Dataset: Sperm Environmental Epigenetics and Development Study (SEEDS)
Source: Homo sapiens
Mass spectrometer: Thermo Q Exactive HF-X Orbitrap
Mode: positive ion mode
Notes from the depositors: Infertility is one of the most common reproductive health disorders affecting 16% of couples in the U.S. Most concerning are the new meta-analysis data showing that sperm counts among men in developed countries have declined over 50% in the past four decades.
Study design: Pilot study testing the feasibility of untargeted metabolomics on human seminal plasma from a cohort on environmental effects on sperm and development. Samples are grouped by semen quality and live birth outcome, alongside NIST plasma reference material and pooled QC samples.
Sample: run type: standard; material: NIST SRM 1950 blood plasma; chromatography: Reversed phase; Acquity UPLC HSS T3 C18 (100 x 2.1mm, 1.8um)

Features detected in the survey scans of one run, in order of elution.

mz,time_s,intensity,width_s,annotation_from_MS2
413.2662,1013,2.1e8,5,
118.1227,1013,7.8e7,6,
120.9795,1013,5.9e7,8,
391.2841,1013,3.1e7,5,
163.0390,1013,3.1e7,5,
181.0496,1013,3.0e7,5,
87.0805,1014,9.7e7,9,
393.2973,1014,3.6e7,9,
166.9849,1016,1.4e8,20,
167.9827,1016,9.1e7,20,
164.9845,1016,6.0e7,21,
134.1176,1016,5.3e7,11,
101.0961,1016,2.9e7,114,
157.0836,1016,1.8e7,20,
151.0053,1016,1.8e7,14,
120.9795,1017,6.8e7,8,
192.0084,1017,2.1e7,50,
104.1070,1017,2.0e7,61,
121.9873,1017,1.8e7,20,
87.0805,1019,9.5e7,19,
134.1175,1019,4.3e7,6,
139.0730,1021,1.8e7,51,
619.4910,1021,1.5e7,6,
299.1387,1024,3.7e7,5,
585.2710,1024,1.7e7,9,
583.2552,1024,1.5e7,5,
584.2619,1024,1.2e7,5,
607.2529,1024,1.1e7,5,
104.1070,1025,2.4e7,11,
121.9873,1025,2.1e7,6,
120.9795,1027,8.4e7,8,
134.1177,1027,5.4e7,11,
192.0084,1028,2.5e7,9,
151.0053,1028,1.7e7,9,
166.9849,1030,1.8e8,11,
167.9827,1030,1.1e8,11,
164.9845,1030,5.8e7,11,
83.0604,1030,2.7e7,31,
157.0836,1030,1.9e7,11,
118.1227,1032,9.4e7,11,
120.9795,1032,9.0e7,6,
87.0805,1033,8.6e7,11,
199.0111,1033,4.0e7,36,
108.0808,1033,1.6e7,37,
441.2974,1035,1.0e8,10,
83.0604,1035,2.6e7,6,
419.3153,1035,1.3e7,10,C26H43O4+
134.1176,1039,5.9e7,11,
104.1070,1039,2.5e7,16,
166.9849,1041,2.0e8,16,
118.1226,1041,1.0e8,16,
164.9845,1041,6.0e7,37,
192.0084,1041,3.1e7,17,
129.0303,1041,2.9e7,66,
288.2895,1041,1.9e7,112,
151.0053,1041,1.8e7,21,
173.0288,1041,1.7e7,63,
90.0914,1041,1.1e7,63,
87.0805,1043,8.5e7,14,
157.0836,1043,1.9e7,22,
675.5438,1047,1.7e7,6,SM 32:1;O2; C37H75N2O6P [M+H]+
120.9794,1049,9.4e7,8,
701.5595,1052,3.3e7,5,SM 34:2;O2; C39H77N2O6P [M+H]+
723.5415,1052,2.3e7,5,C39H77N2NaO6P+
379.7419,1052,1.2e7,5,
379.2428,1052,1.2e7,5,
87.0805,1054,7.6e7,8,
104.1070,1054,1.7e7,16,
122.9749,1055,4.0e7,24,
469.3288,1057,1.6e7,6,
689.5595,1059,1.3e7,6,
469.3652,1060,4.1e7,8,
429.3726,1060,1.4e7,8,C29H49O2+
167.9827,1062,1.3e8,44,
118.1226,1062,9.7e7,9,
134.1175,1062,5.8e7,8,
192.0084,1062,3.4e7,21,
121.9873,1062,2.7e7,43,
159.9823,1062,1.5e7,50,
130.9796,1062,1.1e7,52,
120.9795,1066,9.7e7,9,
157.0836,1066,1.9e7,6,
168.9803,1068,8.0e7,65,
101.0961,1068,2.2e7,26,
153.0057,1068,2.0e7,19,
87.0804,1070,7.8e7,14,
703.5749,1071,6.9e7,6,
725.5568,1071,2.4e7,6,
134.1175,1074,5.3e7,6,
121.9872,1074,2.6e7,6,
166.9849,1076,2.1e8,45,
168.9803,1076,8.2e7,23,
164.9845,1076,4.8e7,12,
199.0110,1076,4.6e7,14,
122.9749,1076,3.9e7,14,
192.0084,1076,3.5e7,11,
153.0057,1076,2.1e7,13,
120.9795,1077,9.7e7,9,
118.1227,1077,8.7e7,14,
87.0805,1077,7.4e7,8,
